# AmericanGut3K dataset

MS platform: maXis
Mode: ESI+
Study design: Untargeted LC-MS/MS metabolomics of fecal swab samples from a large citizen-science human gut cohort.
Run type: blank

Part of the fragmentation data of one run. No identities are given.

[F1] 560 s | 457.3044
# mass, norm. int.
89.0607, 0.53
90.0621, 0.39
101.0690, 0.20
115.0745, 0.84
124.9883, 0.20
232.9977, 0.22
275.1029, 0.20
303.1844, 0.22
315.1785, 0.55
316.1769, 0.27
399.2541, 0.30
410.7396, 0.21
413.2343, 0.22
437.3787, 0.22
441.3260, 1.00
442.3290, 0.25
455.2321, 0.34
455.3053, 0.51

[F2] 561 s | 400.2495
# mass, norm. int.
101.0964, 0.28
125.0001, 0.05
143.0107, 0.05
199.0725, 0.59
200.0727, 0.05
299.1616, 1.00
300.1665, 0.14

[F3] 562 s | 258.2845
# mass, norm. int.
80.9442, 0.34
90.9773, 1.00
101.9802, 0.48
134.0736, 0.51
169.0766, 0.52
173.0844, 0.44
177.1255, 0.41
240.2692, 0.56

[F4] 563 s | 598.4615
# mass, norm. int.
83.0878, 0.34
89.0583, 1.00
117.0928, 0.47
133.0866, 0.68
175.1328, 0.95
177.1140, 0.72
203.1285, 0.40
265.1703, 0.36
309.2428, 0.31
310.3091, 0.61
371.2265, 0.40
421.2375, 0.40
422.2352, 0.32
581.4604, 0.72
583.4416, 0.37
595.3824, 0.42
596.3755, 0.40
596.8937, 0.42

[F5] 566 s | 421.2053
# mass, norm. int.
133.0830, 0.05
146.9817, 0.39
195.1282, 0.05
203.0444, 0.12
221.0548, 0.52
223.1140, 0.06
321.1432, 1.00
322.1453, 0.13
419.2751, 0.20

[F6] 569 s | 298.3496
# mass, norm. int.
87.0445, 0.02
102.0999, 0.02
117.1486, 0.02
156.1779, 0.02
159.9267, 0.02
184.8924, 0.02
186.2203, 0.02
199.0744, 0.03
213.1038, 0.02
240.1237, 0.02
264.7564, 0.03
282.1794, 0.02
282.2819, 0.06
283.1743, 0.04
295.7155, 0.01
298.3472, 1.00

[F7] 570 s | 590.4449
# mass, norm. int.
309.3302, 0.07
310.3111, 0.16
311.3170, 0.05
421.2280, 0.06
587.4261, 0.05
587.5492, 1.00
588.5525, 0.57

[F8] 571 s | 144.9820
# mass, norm. int.
121.9655, 1.00
131.9606, 0.32
133.9610, 0.06
144.9808, 0.54

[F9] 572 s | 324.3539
# mass, norm. int.
90.9762, 0.22
151.0897, 0.13
172.9794, 0.18
184.1326, 0.13
184.1981, 0.20
184.8897, 0.21
186.2256, 0.60
187.2246, 0.20
200.1773, 0.15
217.0194, 0.18
223.0688, 0.17
225.1966, 0.18
282.2832, 0.15
303.2713, 0.18
304.9782, 0.23
307.1746, 0.13
309.1781, 0.18
322.3465, 1.00

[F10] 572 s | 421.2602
# mass, norm. int.
85.1008, 0.04
133.0844, 0.08
146.9828, 0.49
195.1208, 0.10
203.0426, 0.15
221.0527, 0.46
321.1438, 1.00
322.1485, 0.18
419.2765, 0.23

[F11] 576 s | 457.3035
# mass, norm. int.
89.0560, 0.38
101.0763, 0.32
105.0337, 0.24
115.0774, 1.00
155.1434, 0.24
211.1471, 0.24
315.1747, 0.55
342.0924, 0.26
370.3408, 0.23
399.1796, 0.32
413.2321, 0.23
437.3557, 0.35
441.3216, 0.41
442.3233, 0.58
443.2394, 0.26
443.2713, 0.24
455.2330, 0.36
455.3352, 0.27

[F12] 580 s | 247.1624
# mass, norm. int.
124.0868, 1.00
125.0918, 0.12
148.0885, 0.08
165.1160, 0.06
189.1133, 0.05
207.1431, 0.04

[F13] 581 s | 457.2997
# mass, norm. int.
80.9486, 0.30
89.0602, 1.00
107.0688, 0.31
155.1052, 0.30
175.0152, 0.49
190.9023, 0.31
229.0406, 0.30
246.8687, 0.35
271.1525, 0.33
315.1825, 0.35
331.2006, 0.33
337.2773, 0.31
399.2528, 0.76
411.2503, 0.42
441.3151, 0.93
454.3496, 0.35
455.2937, 0.96
455.3817, 0.35

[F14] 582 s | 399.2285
# mass, norm. int.
83.0844, 0.06
98.9846, 0.05
101.0959, 0.32
143.0100, 0.07
199.0727, 0.73
200.0772, 0.06
299.1617, 1.00
300.1657, 0.11

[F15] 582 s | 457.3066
# mass, norm. int.
115.0746, 0.99
118.9724, 0.17
123.0412, 0.17
236.1099, 0.19
241.1976, 0.24
266.8482, 0.18
288.9264, 0.25
291.1910, 0.17
315.1733, 0.55
316.1826, 0.28
399.2529, 0.37
441.3256, 1.00
442.3221, 0.18
443.2300, 0.17
454.3257, 0.29
455.0964, 0.19
455.2854, 0.41
455.3313, 0.65

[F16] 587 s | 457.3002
# mass, norm. int.
101.0696, 0.35
115.0763, 0.37
121.0670, 0.55
133.0921, 0.40
221.1360, 0.35
271.1563, 0.34
283.1624, 0.39
289.2185, 0.30
391.3017, 0.34
403.3638, 0.35
437.3713, 0.33
441.3195, 1.00
442.3116, 0.58
443.2745, 0.31
455.2279, 0.67
455.2822, 0.83
455.3419, 0.37
455.3813, 0.58

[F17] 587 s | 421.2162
# mass, norm. int.
120.9657, 0.05
133.0837, 0.04
146.9821, 0.65
195.1209, 0.08
203.0414, 0.16
221.0544, 0.51
223.1163, 0.04
321.1446, 1.00
322.1462, 0.14
407.3325, 0.05
419.2741, 0.16

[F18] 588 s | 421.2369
# mass, norm. int.
89.0591, 0.01
133.0853, 0.01
141.0885, 0.01
146.9814, 0.05
195.1218, 0.01
203.0442, 0.02
221.0556, 0.04
321.1437, 0.11
322.1463, 0.01
377.3277, 0.01
405.3561, 0.01
419.2780, 0.02
421.2328, 1.00

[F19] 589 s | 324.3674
# mass, norm. int.
85.0989, 0.08
87.0446, 0.57
90.0599, 0.08
90.9748, 0.10
115.9635, 0.09
165.1324, 0.12
186.2220, 0.19
204.1393, 0.08
209.1166, 0.11
272.9921, 0.08
279.1747, 0.08
281.2917, 0.12
282.3160, 0.08
305.2538, 0.12
307.1740, 0.08
309.2415, 0.07
321.3477, 0.12
322.3463, 1.00

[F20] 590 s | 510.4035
# mass, norm. int.
85.1025, 0.48
89.0553, 0.65
133.0857, 0.75
205.1042, 0.45
254.2452, 1.00
256.2671, 0.86
257.2739, 0.44
282.2778, 0.69
283.2621, 0.94
300.3105, 0.46
465.3749, 0.83
493.3669, 0.67
495.3875, 0.73
507.3311, 0.83
508.3242, 0.79
508.5386, 0.63
508.5849, 0.63
510.4055, 0.99

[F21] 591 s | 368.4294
# mass, norm. int.
80.9479, 0.05
85.1026, 0.08
121.0630, 0.09
133.0852, 0.04
158.9676, 0.06
163.9975, 0.04
183.1418, 0.06
203.9807, 0.05
224.9218, 0.05
227.1257, 0.22
255.2756, 0.07
282.3030, 0.10
295.9745, 0.07
300.0533, 0.06
307.1945, 0.06
350.9158, 0.05
351.2740, 0.05
368.4249, 1.00

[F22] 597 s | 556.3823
# mass, norm. int.
87.0452, 0.65
89.0599, 0.70
99.0818, 0.15
117.0941, 0.18
133.0852, 0.38
175.1332, 0.16
177.1127, 0.28
203.1279, 0.29
265.1631, 0.15
327.2005, 0.30
371.0977, 0.23
385.2292, 0.20
421.2282, 0.62
537.4377, 0.66
539.4132, 0.60
541.4093, 0.15
554.4219, 1.00
556.3740, 0.96

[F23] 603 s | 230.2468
# mass, norm. int.
85.0981, 0.03
160.9824, 0.03
184.8875, 0.05
189.1161, 0.03
191.1053, 0.03
201.0865, 0.03
230.2491, 1.00

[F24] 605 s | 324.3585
# mass, norm. int.
87.0437, 0.25
97.1034, 0.12
123.1132, 0.11
151.0924, 0.11
158.9642, 0.09
160.1107, 0.10
186.2265, 0.16
189.0496, 0.09
195.0624, 0.09
240.2168, 0.10
252.2108, 0.15
255.0204, 0.11
255.0427, 0.10
266.9807, 0.11
267.2606, 0.10
303.1028, 0.12
307.2502, 0.10
322.3464, 1.00

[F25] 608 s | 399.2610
# mass, norm. int.
83.0853, 0.05
101.0959, 0.24
143.0107, 0.08
199.0733, 0.62
299.1616, 1.00
300.1637, 0.16

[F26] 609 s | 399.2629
# mass, norm. int.
101.0962, 0.19
143.0109, 0.04
199.0729, 0.63
299.1613, 1.00
300.1665, 0.11

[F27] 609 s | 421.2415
# mass, norm. int.
80.9486, 0.04
89.0606, 0.06
133.0857, 0.04
146.9823, 0.59
195.1243, 0.06
203.0422, 0.11
221.0553, 0.40
222.0627, 0.04
226.9547, 0.07
321.1442, 1.00
322.1467, 0.07
323.1534, 0.05
377.3206, 0.04
405.3563, 0.09
407.3343, 0.04
419.2739, 0.09

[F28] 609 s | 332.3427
# mass, norm. int.
91.0541, 0.67
124.0887, 0.34
135.0049, 0.19
149.0889, 0.20
153.1283, 0.24
162.0147, 0.15
162.9887, 0.19
167.1389, 0.27
183.0497, 0.18
212.2356, 0.19
240.2683, 1.00
330.1670, 0.32
330.3357, 0.43

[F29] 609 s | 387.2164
# mass, norm. int.
82.9446, 0.09
120.0806, 0.12
133.0828, 0.19
175.0369, 0.09
177.1162, 0.11
218.9306, 0.13
220.9419, 0.09
294.1812, 0.09
299.1535, 0.14
321.1426, 0.09
325.3148, 0.09
327.9983, 0.09
344.1368, 0.11
371.2295, 0.09
384.9799, 0.12
385.1633, 0.14
385.2383, 0.76
385.2911, 1.00

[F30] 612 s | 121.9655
# mass, norm. int.
111.0480, 0.06
121.9652, 1.00

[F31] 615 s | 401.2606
# mass, norm. int.
83.0850, 0.04
98.9844, 0.09
101.0961, 0.27
143.0105, 0.07
199.0735, 0.58
200.0779, 0.08
299.1617, 1.00
300.1663, 0.15
311.2940, 0.04
399.2518, 0.75
399.3109, 0.06
401.2591, 0.05

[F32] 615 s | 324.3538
# mass, norm. int.
87.0453, 0.59
90.9722, 0.29
105.0427, 0.14
141.1012, 0.17
149.0209, 0.16
184.0398, 0.15
184.2057, 0.27
186.1887, 0.25
186.2210, 0.43
199.0849, 0.18
199.1121, 0.15
239.0310, 0.15
278.1127, 0.18
305.2573, 0.23
306.3195, 0.16
307.1835, 0.19
322.2001, 0.14
322.3448, 1.00

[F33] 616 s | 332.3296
# mass, norm. int.
80.9501, 0.11
91.0539, 0.18
97.1032, 0.04
119.0896, 0.08
131.0832, 0.05
149.0836, 0.06
151.1512, 0.04
189.1610, 0.06
218.9248, 0.05
238.2511, 0.04
240.2672, 0.20
248.0871, 0.07
298.9586, 0.05
329.0551, 0.05
330.1519, 0.07
330.2369, 0.08
330.3418, 0.05
332.3332, 1.00

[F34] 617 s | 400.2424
# mass, norm. int.
83.0858, 0.05
101.0965, 0.29
143.0093, 0.05
199.0726, 0.72
200.0771, 0.07
243.0955, 0.04
299.1620, 1.00
300.1657, 0.16

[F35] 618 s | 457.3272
# mass, norm. int.
80.9481, 0.49
89.0591, 0.53
90.9769, 0.72
105.0322, 0.56
115.0783, 0.82
121.0678, 0.87
133.0856, 0.86
270.9834, 0.61
288.9269, 0.46
293.1965, 0.46
315.1732, 0.86
399.2451, 1.00
413.2288, 0.51
415.1467, 0.46
441.3199, 0.80
442.3345, 0.62
454.3891, 0.49
455.3266, 0.92

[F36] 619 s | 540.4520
# mass, norm. int.
89.0603, 0.76
99.1150, 0.28
133.0846, 0.23
140.0736, 0.26
226.9459, 0.25
281.3006, 0.61
282.2775, 0.60
283.2678, 0.52
284.2845, 0.34
311.2977, 0.56
312.2955, 0.29
435.3745, 0.24
523.4197, 0.48
524.4276, 0.31
537.5377, 0.57
538.5355, 0.75
538.5906, 0.87
540.4476, 1.00

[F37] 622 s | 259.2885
# mass, norm. int.
84.9583, 0.40
90.9766, 1.00
122.9826, 0.38
123.0432, 0.40
132.9427, 0.31
192.9543, 0.31
198.2200, 0.34
240.2679, 0.70
243.0527, 0.46
243.1688, 0.40
257.2924, 0.39

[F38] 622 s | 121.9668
# mass, norm. int.
121.9658, 1.00
122.0590, 0.11
122.0952, 0.43

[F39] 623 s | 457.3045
# mass, norm. int.
90.0619, 0.31
111.1229, 0.41
121.0668, 0.33
147.0890, 0.42
188.1026, 0.30
227.2059, 0.30
243.2269, 0.31
252.3183, 0.34
282.2834, 0.30
309.1031, 0.37
315.1827, 1.00
399.2454, 0.68
414.9730, 0.29
439.2963, 0.30
441.3185, 0.78
455.2591, 0.45
455.3032, 0.29
455.3333, 0.75

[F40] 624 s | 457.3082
# mass, norm. int.
85.1023, 0.71
87.0451, 0.43
89.0618, 0.78
90.9786, 0.36
118.1223, 0.43
131.0742, 0.37
165.1009, 0.37
209.1170, 0.35
315.1819, 0.88
386.8999, 0.35
399.1961, 0.42
399.2536, 0.55
441.3252, 0.82
442.3459, 0.38
443.3260, 0.52
444.2841, 0.38
455.2753, 1.00
455.3328, 0.62

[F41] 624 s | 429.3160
# mass, norm. int.
90.9771, 0.16
97.1048, 0.08
115.0743, 0.44
186.1256, 0.09
215.1416, 0.10
226.9506, 0.31
303.2276, 0.09
309.2823, 0.17
311.2930, 0.37
315.1280, 0.08
316.0959, 0.09
324.3310, 0.09
325.3224, 0.14
327.3351, 0.10
359.1718, 0.14
427.2421, 0.09
427.3088, 0.69
429.3169, 1.00

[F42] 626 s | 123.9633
# mass, norm. int.
83.0598, 0.23
123.9645, 1.00

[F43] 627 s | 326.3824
# mass, norm. int.
90.9767, 0.06
186.2207, 0.09
281.3011, 0.03
282.2749, 0.04
324.3629, 0.60
326.3787, 1.00

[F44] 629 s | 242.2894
# mass, norm. int.
84.0792, 0.28
99.1202, 0.29
107.9677, 0.72
113.1326, 0.42
123.1142, 0.79
124.1168, 0.30
130.1592, 0.57
140.1438, 0.54
142.1602, 1.00
158.0658, 0.27
184.2057, 0.55
186.2182, 0.95

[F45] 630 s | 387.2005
# mass, norm. int.
89.0594, 0.08
90.9773, 0.06
133.0837, 0.17
163.1092, 0.08
177.1655, 0.07
202.9752, 0.07
203.0707, 0.11
216.9164, 0.06
277.0170, 0.08
296.3348, 0.09
340.2197, 0.09
348.9414, 0.06
371.2344, 0.10
373.4115, 0.10
385.1843, 0.07
385.2396, 0.21
385.2939, 0.53
387.1984, 1.00

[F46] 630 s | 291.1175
# mass, norm. int.
80.9472, 0.72
107.9676, 0.23
120.9323, 0.18
143.1580, 0.17
149.1270, 0.15
162.0924, 0.21
162.9956, 0.18
166.0937, 0.18
183.0365, 1.00
189.0619, 0.13
222.9836, 0.13
232.9738, 0.14
233.0707, 0.18
261.0835, 0.16
262.0910, 0.52
263.0986, 0.13
271.1451, 0.16
289.1129, 0.30
